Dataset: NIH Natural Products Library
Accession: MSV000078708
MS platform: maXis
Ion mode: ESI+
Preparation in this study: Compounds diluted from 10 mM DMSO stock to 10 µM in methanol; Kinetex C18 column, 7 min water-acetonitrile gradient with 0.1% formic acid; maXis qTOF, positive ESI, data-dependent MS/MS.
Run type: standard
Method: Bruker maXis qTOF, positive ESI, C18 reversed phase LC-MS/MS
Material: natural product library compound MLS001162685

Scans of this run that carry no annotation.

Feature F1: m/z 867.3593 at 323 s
716.7870 67
660.6394 54
618.1989 51
565.1192 52
537.3922 51
501.0085 67
500.6700 67
496.1644 49
475.2246 75
474.7527 54
456.2077 66
455.1699 260
454.1711 302
453.1708 999
437.2036 49
414.0999 66
381.1389 54
368.1340 63
346.0630 58
323.8105 60
321.9437 63
154.0961 66

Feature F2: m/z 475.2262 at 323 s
475.2314 768
473.2967 379
460.2039 315
406.1596 463
378.1374 368
355.1635 284
353.9156 337
335.0192 463
330.8719 484
305.1312 389
272.9015 337
266.1834 210
264.0219 473
263.1430 410
258.9209 389
253.7778 294
226.8560 337
178.9189 400
178.0786 221
154.9993 526
119.0862 999
107.9708 452

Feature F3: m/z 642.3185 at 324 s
577.1242 159
530.2691 159
487.1661 175
468.8345 145
367.0884 145
353.1751 402
352.2135 186
352.1660 729
346.2193 142
298.1297 206
297.1179 179
276.1761 162
192.0885 162
191.0846 267
190.0888 331
178.2141 165
163.0902 338
162.0824 162
150.0927 645
135.0980 246
135.0676 159
134.0967 999

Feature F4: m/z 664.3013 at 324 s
659.9899 453
636.3156 441
517.2549 500
511.0551 511
508.1347 511
487.2484 500
439.1825 592
438.1862 476
437.1953 999
402.1443 523
385.1829 453
376.7918 581
323.1518 453
303.1423 511
290.0731 546
284.1512 441
260.0976 476
256.8817 523
244.0129 464
185.0700 453
171.0265 430
135.0062 534

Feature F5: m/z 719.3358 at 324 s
680.9382 109
639.1525 102
622.7898 91
579.7857 145
571.1964 98
562.1282 109
561.1047 94
516.7355 138
511.8068 134
463.1846 113
447.3115 149
440.1973 73
439.2116 113
438.1907 185
437.2951 164
437.1970 999
409.1132 73
393.9231 171
371.1609 105
341.0643 98
282.9681 109
197.0467 156

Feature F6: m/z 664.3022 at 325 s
636.3778 461
623.1125 461
606.7861 439
605.3505 384
602.8410 384
550.2343 362
529.2566 439
485.1078 417
474.3623 395
452.1018 472
437.1842 999
413.2417 384
410.8540 428
409.1855 494
391.1902 505
353.8481 428
342.1384 395
342.1015 417
323.1339 472
234.0831 428
155.0166 560
150.0952 362

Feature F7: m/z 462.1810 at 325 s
462.1829 220
459.3417 143
419.0313 220
416.2573 126
406.4845 132
402.8451 192
375.1978 121
366.1288 318
365.1451 999
360.8423 198
347.1301 187
334.2036 181
323.1088 165
269.1007 44
259.0201 55
228.0716 252
151.9688 137
118.0415 280

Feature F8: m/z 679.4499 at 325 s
679.4585 999
677.4396 618
676.4012 167
630.0823 134
614.1082 109
609.2203 185
585.2954 98
542.1269 160
516.8213 98
496.7896 171
473.0541 105
449.1148 113
407.9022 138
399.2102 127
343.4170 134
328.8439 164
312.3033 153
307.1404 124
293.9196 105
289.1822 153
273.0559 134
260.1232 113

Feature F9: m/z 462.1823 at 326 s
460.2852 149
391.1472 175
382.7378 122
372.9807 257
372.9000 223
367.1420 88
366.1778 122
366.1404 230
366.0978 216
365.1368 999
327.2724 216
326.1571 263
302.7995 149
297.1565 351
256.0722 297
250.8693 34
250.1794 257
216.9043 209
199.1309 331
185.1189 230
185.0214 243
172.0719 270

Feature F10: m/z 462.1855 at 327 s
460.3279 269
454.3564 494
436.2139 326
434.2084 326
417.8550 382
383.1468 348
383.1195 550
367.1425 370
366.1388 303
365.2377 314
365.1411 999
362.1367 258
354.0656 382
347.1155 281
297.1394 730
250.1857 370
249.2889 438
217.1535 348
215.0703 393
189.0991 539
134.0598 426
128.9565 617

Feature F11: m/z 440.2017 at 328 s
370.8160 185
368.8678 134
325.1481 365
304.1136 160
299.1602 327
298.1527 348
297.1502 999
279.1281 147
267.1618 189
255.0922 201
243.0999 160
237.0893 189
223.0204 160
217.0919 143
215.1024 176
215.0703 151
213.0872 214
204.0734 134
203.0681 155
201.0566 143
177.0523 193
153.1194 139

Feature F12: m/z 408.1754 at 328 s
408.1735 408
360.1246 283
353.1083 308
352.1172 682
351.0050 200
273.1187 308
261.1034 275
256.1168 275
256.0022 441
249.0851 375
217.0832 316
217.0509 291
206.0514 400
205.0522 666
159.0446 333
150.0320 266
149.0814 316
148.0749 999
146.0629 375
120.0830 366
108.0557 408
107.0485 391

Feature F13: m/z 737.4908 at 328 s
737.5005 999
689.0751 70
662.4417 91
615.6237 96
611.8518 93
585.1274 96
566.6393 84
565.1479 75
563.4317 68
532.2557 93
527.1163 65
494.1540 119
493.1325 131
491.1298 126
487.2981 91
486.5428 79
477.7325 68
392.8575 65
387.8517 84
366.6731 68
366.2464 77
226.9580 82

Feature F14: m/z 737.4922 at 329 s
692.3914 711
672.4219 730
644.7856 711
640.9605 673
585.0792 653
565.1337 634
539.4106 673
526.0887 653
514.7651 769
495.4423 922
493.1325 788
484.1706 653
440.4433 711
439.2120 980
437.1996 653
350.0958 961
321.1230 692
262.8752 634
246.1349 999
238.8947 749
144.9944 692
121.0862 653

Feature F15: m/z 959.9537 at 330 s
729.8103 165
712.8177 233
711.8350 244
601.1713 227
594.7568 204
541.4046 267
535.8202 210
519.8440 193
512.8116 159
511.8745 159
494.1409 352
493.1170 681
492.1284 414
491.1256 999
452.8345 204
437.2204 250
356.8987 227
328.1371 261
320.0645 227
289.2129 159
279.0247 170
167.8504 216

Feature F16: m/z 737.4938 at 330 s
737.5025 999
732.6465 41
690.9728 32
668.4022 45
585.0358 41
578.6507 41
574.5406 37
537.4154 32
532.7425 37
498.8993 42
496.4617 52
492.1208 39
477.7759 59
454.0805 33
363.1903 37
333.1712 33
305.9001 45
267.1585 33
254.8951 32
224.9684 39
213.0058 35
199.1815 34

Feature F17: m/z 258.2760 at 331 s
256.3015 999
216.0784 252
204.0194 464
184.0399 299
102.0908 181

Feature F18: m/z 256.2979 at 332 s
235.8435 339
226.1430 641
209.8166 829
149.0461 603
142.9929 584
134.9391 848
127.0716 999
101.9480 716
97.9803 565

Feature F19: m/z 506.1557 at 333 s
506.1482 943
390.1467 598
390.1187 906
372.1737 383
372.1133 878
355.0821 392
354.1017 570
326.0903 448
315.9756 476
313.1100 999
306.0705 691
302.9344 383
284.0270 383
273.1152 448
270.0464 476
268.0896 439
213.0928 439
189.0579 532
188.0849 551
188.0603 458
178.2167 392
174.9188 439

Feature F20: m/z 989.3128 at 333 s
540.1293 25
538.0889 26
528.1475 25
522.1353 43
509.1615 24
508.1606 130
507.9486 25
507.1642 269
506.1617 999
505.1734 22
488.1241 20
486.1671 25
485.1829 27
484.1811 28
470.0995 24
439.2242 24
429.6787 20
400.8343 24
390.1344 38
371.0956 25
314.1154 27
274.0106 22

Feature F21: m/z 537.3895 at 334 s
528.1628 729
518.1978 624
508.1256 687
437.1910 729
372.1238 646
354.0979 770
327.0058 999
314.1562 957
304.0994 853
288.0579 791
284.0975 729
283.0384 604
271.0666 999
270.0353 750
260.0591 729
251.1750 853
249.1823 666
200.0112 770
196.9713 833
181.9613 624
178.9641 708
163.9919 624

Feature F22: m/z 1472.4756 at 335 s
1255.2246 87
974.1008 85
726.0994 85
664.6766 85
613.0927 94
575.3851 87
528.1562 115
509.1688 117
508.1600 119
507.1637 391
506.1596 999
500.1891 119
480.1846 89
451.0150 96
437.2452 113
404.8691 111
354.0017 100
339.3646 94
314.1175 96
278.7388 108
223.0797 113
199.1112 89

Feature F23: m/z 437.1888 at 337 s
435.2000 559
411.0034 474
391.1431 356
337.1262 576
331.2195 356
325.1478 491
309.1319 491
303.1137 694
265.9659 474
257.0827 372
249.0378 525
237.9542 576
231.0692 407
229.0617 610
205.0469 779
194.7985 542
143.8797 508
133.0684 660
130.9690 576
122.1353 508
122.1023 999
107.0895 864

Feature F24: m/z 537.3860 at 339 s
537.3926 999
522.1832 253
484.2095 181
475.1819 261
464.2473 203
449.1949 326
447.1051 369
423.8935 232
402.2062 246
376.8766 311
369.2077 304
353.9529 188
336.1639 290
322.0328 217
282.0615 282
271.8141 391
257.0092 239
253.7269 485
249.8613 224
249.0848 232
225.0508 355
108.9533 290

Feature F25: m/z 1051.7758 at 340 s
866.5049 419
855.8517 357
834.3461 268
830.7168 366
790.7730 375
758.0364 241
753.8831 259
744.6652 321
706.0529 437
647.8462 294
540.3904 303
538.4039 330
538.3474 241
537.3992 999
528.1581 303
473.0627 268
455.2515 241
402.1343 410
357.1466 241
323.1532 580
195.0847 348
135.0062 277

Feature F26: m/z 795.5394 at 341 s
777.7414 679
762.0195 819
760.5478 939
696.6704 719
684.7497 760
663.1119 619
577.8841 639
569.7601 760
566.7569 600
566.0748 899
558.2979 799
554.0922 839
538.4117 739
500.9857 779
488.7615 839
437.1948 600
406.0429 760
342.1271 699
323.8925 999
274.9666 619
250.8910 799
247.0596 679

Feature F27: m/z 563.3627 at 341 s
561.3104 999
561.1890 482
556.7236 268
471.2720 624
420.7684 89
418.8640 357
407.9662 535
379.1905 518
346.1515 161
345.1931 642
343.1144 749
303.1593 803
260.8908 749
259.0039 518
231.0659 874
223.8798 660
220.9236 981
193.2320 178
145.0997 749
142.0567 482
105.0295 874

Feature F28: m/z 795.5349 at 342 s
795.5361 999
767.3248 85
644.7996 95
633.4334 163
622.7393 119
556.8925 119
541.7604 101
537.4091 101
535.0318 106
463.3597 101
461.8358 93
445.8515 93
425.8377 88
392.8173 114
371.1527 88
331.9475 98
326.1203 116
317.1722 93
310.3120 150
283.1118 95
279.9526 90
128.9563 85

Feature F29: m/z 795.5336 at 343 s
795.5400 999
793.4722 72
782.9952 87
765.3633 71
754.8882 65
733.5507 65
622.8336 76
565.1185 69
534.8430 71
496.7846 67
477.8360 65
434.8134 69
431.2226 87
344.1400 72
232.1866 67
218.1044 65
213.0810 74
186.8149 67
169.1134 94
156.9902 80
132.9970 72
111.1224 92

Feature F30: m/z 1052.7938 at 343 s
890.0555 183
864.1096 205
854.5122 175
838.1843 161
835.8580 209
784.6445 209
763.0250 166
630.1966 148
540.4039 188
539.4049 148
539.3710 157
538.3954 628
537.4005 999
537.1561 153
536.9025 218
527.2890 166
453.1599 179
398.6811 192
315.7453 196
302.1897 166
156.9478 205
129.0490 201
